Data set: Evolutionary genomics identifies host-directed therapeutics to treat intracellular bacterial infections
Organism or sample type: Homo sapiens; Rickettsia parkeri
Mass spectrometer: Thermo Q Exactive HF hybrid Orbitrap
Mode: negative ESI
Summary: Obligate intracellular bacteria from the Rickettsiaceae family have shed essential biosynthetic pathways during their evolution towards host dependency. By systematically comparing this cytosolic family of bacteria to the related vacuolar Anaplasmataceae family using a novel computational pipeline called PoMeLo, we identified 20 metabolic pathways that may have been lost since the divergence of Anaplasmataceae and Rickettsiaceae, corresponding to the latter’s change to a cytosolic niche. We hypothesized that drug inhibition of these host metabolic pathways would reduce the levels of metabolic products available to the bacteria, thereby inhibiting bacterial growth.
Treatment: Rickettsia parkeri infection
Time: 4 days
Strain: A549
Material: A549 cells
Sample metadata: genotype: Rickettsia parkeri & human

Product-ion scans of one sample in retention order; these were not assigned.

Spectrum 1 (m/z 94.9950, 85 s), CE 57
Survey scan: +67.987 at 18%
m/z 52.9959 <8%> 67.0298 <11%> 74.8953 <9%> 76.9699 <10%> 94.9950 <100%>

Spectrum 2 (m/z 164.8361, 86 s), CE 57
m/z 104.9266 <1%> 121.0288 <1%> 164.8360 <100%>

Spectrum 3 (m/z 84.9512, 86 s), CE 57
m/z 59.3234 <1%> 68.9563 <12%> 84.9512 <100%>

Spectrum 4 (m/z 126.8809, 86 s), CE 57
m/z 53.9459 <5%> 99.1072 <7%> 120.0450 <6%> 126.8811 <100%>

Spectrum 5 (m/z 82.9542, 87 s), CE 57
m/z 66.9592 <10%> 82.9541 <100%>

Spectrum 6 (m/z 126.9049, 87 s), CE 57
m/z 50.1983 <1%> 60.4676 <1%> 71.2911 <1%> 107.6240 <1%> 116.5142 <1%> 126.9049 <100%>

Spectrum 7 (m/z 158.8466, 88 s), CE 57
m/z 57.0344 <18%> 97.0657 <21%> 101.0243 <4%> 148.8385 <3%> 158.8466 <100%>

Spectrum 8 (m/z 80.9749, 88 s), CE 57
m/z 71.8520 <68%> 75.7008 <78%> 75.8055 <100%>

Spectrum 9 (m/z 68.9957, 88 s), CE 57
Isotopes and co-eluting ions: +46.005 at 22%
m/z 68.9957 <100%>

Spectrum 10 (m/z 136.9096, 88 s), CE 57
m/z 92.9200 <100%> 93.0344 <35%> 108.8999 <19%>

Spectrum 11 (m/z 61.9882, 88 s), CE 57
m/z 61.9882 <100%>

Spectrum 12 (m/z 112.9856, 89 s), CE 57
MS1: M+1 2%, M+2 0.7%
m/z 68.9957 <100%> 112.9855 <3%>

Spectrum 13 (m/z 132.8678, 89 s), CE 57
m/z 57.9789 <2%> 94.8601 <2%> 132.8678 <100%>

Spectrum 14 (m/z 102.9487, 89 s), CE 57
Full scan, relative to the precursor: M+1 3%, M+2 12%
m/z 53.8822 <24%> 87.9250 <100%>

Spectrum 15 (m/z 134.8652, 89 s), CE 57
m/z 56.5586 <2%> 63.7824 <1%> 134.8653 <100%>

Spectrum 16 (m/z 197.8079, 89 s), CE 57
m/z 61.9883 <41%> 66.0800 <4%> 70.9960 <4%> 103.9205 <6%> 103.9767 <11%> 112.9860 <10%> 123.9012 <7%> 141.9119 <10%> 153.8999 <16%> 160.8419 <36%> 162.8392 <100%> 190.1699 <6%> 197.8078 <77%>

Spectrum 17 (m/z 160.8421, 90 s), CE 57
m/z 160.8101 <2%> 160.8421 <100%> 160.8826 <2%>

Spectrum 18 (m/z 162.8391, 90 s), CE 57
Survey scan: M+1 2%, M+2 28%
m/z 92.9959 <1%> 118.9923 <1%> 162.8391 <100%>

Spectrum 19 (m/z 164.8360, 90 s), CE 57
m/z 66.0489 <1%> 85.0220 <1%> 164.8361 <100%>

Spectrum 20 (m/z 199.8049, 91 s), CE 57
m/z 61.9882 <6%> 64.9675 <4%> 155.8971 <5%> 162.8390 <70%> 164.8358 <70%> 199.8050 <100%>

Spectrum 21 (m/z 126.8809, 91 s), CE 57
m/z 85.0821 <11%> 104.9217 <14%> 115.8748 <15%> 126.8820 <100%>

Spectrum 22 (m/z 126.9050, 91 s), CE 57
m/z 109.8818 <1%> 126.9049 <100%>

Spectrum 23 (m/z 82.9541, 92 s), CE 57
m/z 66.9592 <10%> 75.8799 <1%> 82.9541 <100%>

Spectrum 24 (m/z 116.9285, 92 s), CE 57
m/z 59.0137 <100%> 73.0294 <5%> 99.9257 <37%> 116.9284 <52%>

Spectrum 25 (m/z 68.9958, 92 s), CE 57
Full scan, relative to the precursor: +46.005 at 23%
m/z 68.9957 <100%>

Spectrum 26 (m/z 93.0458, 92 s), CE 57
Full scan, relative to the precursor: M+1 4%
m/z 66.0347 <13%> 93.0458 <100%>

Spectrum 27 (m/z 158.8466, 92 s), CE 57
m/z 57.0343 <93%> 92.9960 <5%> 97.0659 <100%> 101.0244 <41%> 158.8466 <90%>

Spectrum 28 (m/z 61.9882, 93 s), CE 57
m/z 61.9882 <100%>

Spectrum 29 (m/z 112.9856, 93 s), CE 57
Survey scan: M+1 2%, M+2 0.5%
m/z 68.9957 <100%> 112.9855 <4%>

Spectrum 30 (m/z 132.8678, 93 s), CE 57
m/z 64.9255 <2%> 71.0256 <2%> 75.0903 <3%> 115.9206 <6%> 132.8678 <100%>

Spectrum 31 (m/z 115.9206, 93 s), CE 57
m/z 55.0411 <8%> 99.9257 <89%> 115.9206 <100%>

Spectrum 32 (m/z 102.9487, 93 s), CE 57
m/z 50.2571 <43%> 62.9432 <37%> 87.9251 <100%>

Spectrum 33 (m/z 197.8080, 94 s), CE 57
m/z 61.9882 <3%> 153.9007 <1%> 160.8420 <36%> 162.8391 <100%> 162.8781 <2%> 197.8080 <75%>

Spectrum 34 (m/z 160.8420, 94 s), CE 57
m/z 160.8103 <1%> 160.8421 <100%> 160.8821 <2%>

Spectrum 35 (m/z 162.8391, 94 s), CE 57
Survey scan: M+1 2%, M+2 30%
m/z 92.9957 <1%> 118.9922 <2%> 162.8391 <100%>

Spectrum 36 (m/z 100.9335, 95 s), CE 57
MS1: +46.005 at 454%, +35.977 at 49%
m/z 57.0343 <100%> 83.9978 <15%> 86.9058 <16%> 100.9336 <35%>

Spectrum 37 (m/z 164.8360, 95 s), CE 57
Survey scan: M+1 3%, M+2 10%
m/z 93.1279 <2%> 121.0296 <6%> 164.8361 <100%>

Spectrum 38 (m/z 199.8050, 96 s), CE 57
m/z 84.0000 <2%> 99.9259 <2%> 159.0352 <1%> 162.8391 <87%> 164.7971 <1%> 164.8361 <85%> 166.2164 <2%> 199.8051 <100%>

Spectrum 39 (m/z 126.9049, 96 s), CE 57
m/z 95.1330 <1%> 126.9049 <100%>

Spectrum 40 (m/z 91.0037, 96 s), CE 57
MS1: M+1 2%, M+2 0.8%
m/z 62.8139 <100%>

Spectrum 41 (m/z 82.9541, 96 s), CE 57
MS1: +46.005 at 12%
m/z 66.9591 <10%> 82.9542 <100%>

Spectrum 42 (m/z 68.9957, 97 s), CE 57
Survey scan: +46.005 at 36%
m/z 63.6057 <4%> 68.9957 <100%>

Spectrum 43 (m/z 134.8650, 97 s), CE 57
m/z 51.8065 <2%> 64.4341 <2%> 98.2880 <3%> 134.8654 <100%>

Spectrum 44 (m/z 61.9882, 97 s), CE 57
m/z 61.9882 <100%>

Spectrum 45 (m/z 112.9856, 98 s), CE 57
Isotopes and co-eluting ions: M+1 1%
m/z 68.9957 <100%> 112.9855 <4%>

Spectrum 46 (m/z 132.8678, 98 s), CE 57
m/z 65.2684 <3%> 72.3345 <3%> 89.6463 <3%> 115.9208 <7%> 132.8678 <100%>

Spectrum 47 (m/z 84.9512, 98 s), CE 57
m/z 52.5946 <1%> 52.5991 <2%> 53.6163 <1%> 54.0728 <1%> 57.8372 <1%> 68.9563 <10%> 84.9512 <100%>

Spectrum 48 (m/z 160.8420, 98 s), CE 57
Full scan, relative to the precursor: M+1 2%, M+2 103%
m/z 160.8006 <1%> 160.8421 <100%> 160.8744 <2%>

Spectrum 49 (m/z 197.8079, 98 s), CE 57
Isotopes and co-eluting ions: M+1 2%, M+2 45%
m/z 61.9882 <3%> 141.9132 <1%> 153.8996 <2%> 160.8421 <38%> 162.7992 <2%> 162.8391 <100%> 197.8080 <76%>

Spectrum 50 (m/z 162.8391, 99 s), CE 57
m/z 92.9959 <1%> 118.9927 <2%> 142.9923 <1%> 162.8391 <100%>

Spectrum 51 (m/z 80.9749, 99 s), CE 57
m/z 52.6434 <86%> 55.9589 <87%> 56.1246 <100%> 71.7638 <93%>

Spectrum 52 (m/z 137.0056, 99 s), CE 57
m/z 66.0348 <5%> 93.0458 <100%>

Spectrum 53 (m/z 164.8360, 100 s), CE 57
m/z 76.9222 <1%> 116.9954 <2%> 121.0294 <100%> 121.0560 <2%> 147.0446 <2%> 164.8361 <95%>

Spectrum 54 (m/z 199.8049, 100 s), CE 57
m/z 61.9882 <5%> 162.8064 <2%> 162.8392 <88%> 164.8361 <76%> 199.8050 <100%>

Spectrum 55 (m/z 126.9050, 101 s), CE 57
m/z 54.0670 <1%> 126.9049 <100%>

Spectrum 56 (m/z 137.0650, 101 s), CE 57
m/z 66.0349 <5%> 93.0458 <100%>

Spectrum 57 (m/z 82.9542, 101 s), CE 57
m/z 66.9592 <12%> 82.9542 <100%>

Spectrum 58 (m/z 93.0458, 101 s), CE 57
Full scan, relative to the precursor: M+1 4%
m/z 66.0348 <8%> 93.0458 <100%>

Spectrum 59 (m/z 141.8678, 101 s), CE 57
m/z 58.8633 <9%> 63.0096 <8%> 74.2231 <8%> 141.8681 <100%>

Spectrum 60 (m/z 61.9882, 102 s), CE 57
m/z 61.9882 <100%>
